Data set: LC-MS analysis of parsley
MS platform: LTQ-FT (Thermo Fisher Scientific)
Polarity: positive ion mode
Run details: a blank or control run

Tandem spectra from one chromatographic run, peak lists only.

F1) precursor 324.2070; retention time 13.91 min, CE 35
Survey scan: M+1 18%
```text
  {212.0592, 3}
  {268.1596, 100}
```

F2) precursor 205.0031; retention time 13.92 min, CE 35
```text
  {108.0183, 6}
  {121.0097, 4}
  {122.9066, 12}
  {135.1524, 9}
  {137.1088, 4}
  {145.0075, 9}
  {149.1560, 16}
  {150.9801, 12}
  {158.8826, 45}
  {160.0515, 5}
  {160.9709, 26}
  {162.9522, 8}
  {164.0532, 20}
  {172.9009, 26}
  {177.0835, 30}
  {187.0670, 100}
  {188.1884, 5}
  {190.0483, 18}
```

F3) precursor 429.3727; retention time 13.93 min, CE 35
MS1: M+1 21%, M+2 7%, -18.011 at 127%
```text
  {132.9458, 4}
  {165.0915, 5}
  {189.1810, 3}
  {221.2591, 4}
  {228.9323, 4}
  {233.1579, 4}
  {239.0634, 11}
  {289.3327, 8}
  {315.3606, 5}
  {327.2428, 4}
  {367.1548, 4}
  {371.3428, 5}
  {385.1584, 4}
  {387.8980, 4}
  {393.4804, 29}
  {401.6838, 9}
  {411.3546, 100}
  {413.9380, 12}
```

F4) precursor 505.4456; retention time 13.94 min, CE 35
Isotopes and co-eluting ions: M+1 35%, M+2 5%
```text
  {174.9504, 11}
  {210.9541, 13}
  {313.1061, 100}
  {371.2153, 11}
  {441.3863, 20}
  {458.9568, 31}
  {473.0139, 31}
  {481.5316, 12}
  {487.3427, 37}
  {488.1545, 13}
  {489.3196, 12}
```

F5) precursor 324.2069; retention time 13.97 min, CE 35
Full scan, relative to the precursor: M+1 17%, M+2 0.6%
```text
  {212.1197, 3}
  {268.2275, 100}
  {279.0604, 2}
```

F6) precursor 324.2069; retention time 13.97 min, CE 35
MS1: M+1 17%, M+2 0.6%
```text
  {212.0799, 5}
  {268.1243, 100}
  {269.1448, 42}
```

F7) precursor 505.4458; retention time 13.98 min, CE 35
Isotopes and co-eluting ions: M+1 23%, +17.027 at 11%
```text
  {178.1681, 11}
  {267.3347, 15}
  {313.1995, 100}
  {368.9016, 14}
  {407.4168, 12}
  {427.2102, 17}
  {441.4420, 32}
  {447.3289, 10}
  {459.3895, 21}
  {464.2982, 10}
  {469.3796, 29}
  {473.1242, 21}
  {487.2338, 37}
  {490.5382, 31}
```

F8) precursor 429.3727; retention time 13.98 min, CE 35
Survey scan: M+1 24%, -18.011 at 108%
```text
  {171.1464, 8}
  {221.1946, 6}
  {235.2076, 8}
  {257.1230, 10}
  {295.2090, 5}
  {299.3541, 5}
  {301.3013, 6}
  {315.3379, 8}
  {327.1718, 7}
  {367.6730, 7}
  {371.2005, 8}
  {383.6552, 4}
  {385.1490, 5}
  {387.8059, 8}
  {393.4627, 22}
  {410.3488, 8}
  {411.4069, 100}
  {414.0629, 15}
```

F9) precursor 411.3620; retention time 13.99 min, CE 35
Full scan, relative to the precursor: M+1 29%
```text
  {173.0190, 5}
  {185.1702, 5}
  {229.2050, 3}
  {269.2338, 4}
  {273.2668, 3}
  {283.2632, 5}
  {291.2638, 3}
  {297.2422, 4}
  {301.2625, 5}
  {311.3547, 3}
  {353.3796, 3}
  {366.9940, 5}
  {385.3581, 8}
  {389.6715, 4}
  {390.8664, 3}
  {395.4078, 100}
  {397.0363, 3}
  {399.1042, 5}
```

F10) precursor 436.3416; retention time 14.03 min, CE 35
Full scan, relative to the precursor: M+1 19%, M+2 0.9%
```text
  {204.8164, 6}
  {245.2008, 6}
  {254.2905, 2}
  {260.3020, 6}
  {287.1472, 3}
  {292.2607, 3}
  {296.9738, 2}
  {348.1589, 3}
  {364.1877, 3}
  {391.0725, 22}
  {392.1401, 100}
  {396.2324, 4}
  {419.0263, 20}
```

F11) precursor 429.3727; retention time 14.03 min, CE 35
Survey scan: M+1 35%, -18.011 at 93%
```text
  {157.0384, 35}
  {176.9703, 27}
  {209.0181, 48}
  {217.0246, 27}
  {221.1794, 41}
  {235.2866, 30}
  {249.1571, 28}
  {271.3318, 55}
  {273.2528, 32}
  {280.0294, 26}
  {286.0436, 28}
  {341.2697, 34}
  {371.1812, 36}
  {383.2642, 100}
  {388.8560, 38}
  {392.3231, 26}
  {405.4905, 38}
  {410.8214, 64}
```

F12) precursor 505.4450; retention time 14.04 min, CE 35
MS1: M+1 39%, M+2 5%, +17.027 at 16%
```text
  {207.1556, 22}
  {223.2044, 36}
  {255.1014, 20}
  {273.2240, 19}
  {310.2313, 26}
  {313.1458, 100}
  {371.1418, 26}
  {380.1985, 30}
  {415.8432, 60}
  {429.0077, 18}
  {441.8248, 35}
  {443.2540, 20}
  {459.0816, 37}
  {463.8578, 59}
  {487.1179, 50}
```
